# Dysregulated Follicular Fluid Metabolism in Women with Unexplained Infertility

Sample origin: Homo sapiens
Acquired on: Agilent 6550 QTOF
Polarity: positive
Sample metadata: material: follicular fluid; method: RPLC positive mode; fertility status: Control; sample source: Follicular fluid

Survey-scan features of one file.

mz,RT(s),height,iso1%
128.066,1357,6.2e2,-
274.981,1357,3.8e2,-
215.089,1359,4.7e2,-
180.084,1359,3.5e2,-
165.126,1359,3.5e2,-
107.058,1360,1.2e3,-
195.099,1360,7.4e2,-
175.016,1360,6.3e2,-
178.072,1360,5.5e2,-
240.054,1360,4.7e2,-
169.122,1360,4.2e2,-
265.250,1360,3.3e2,-
211.058,1361,4.0e2,-
223.131,1361,3.4e2,-
162.057,1362,7.0e2,-
148.041,1362,6.0e2,-
118.065,1362,4.5e2,-
198.122,1362,4.4e2,-
267.076,1362,3.8e2,-
392.950,1362,3.7e2,-
250.085,1362,3.6e2,-
108.067,1363,1.5e3,-
168.066,1363,4.7e2,-
169.048,1363,3.2e2,-
225.146,1364,4.5e2,-
418.659,1364,3.5e2,-
177.126,1364,3.0e2,-
143.084,1365,4.3e2,-
221.152,1365,3.7e2,-
198.055,1365,2.8e2,-
197.031,1366,5.5e2,-
265.060,1366,5.1e2,-
136.993,1366,3.1e2,-
312.754,1366,2.8e2,-
162.053,1368,7.1e2,-
101.059,1368,4.2e2,-
187.003,1368,2.8e2,-
253.108,1370,4.9e2,-
172.988,1370,4.5e2,-
198.003,1370,3.3e2,-
129.970,1370,3.2e2,-
229.010,1370,3.0e2,-
149.131,1371,4.2e2,-
236.066,1371,3.1e2,-
201.073,1372,4.9e2,-
253.214,1373,3.7e2,-
240.051,1374,5.7e2,-
133.974,1374,5.5e2,-
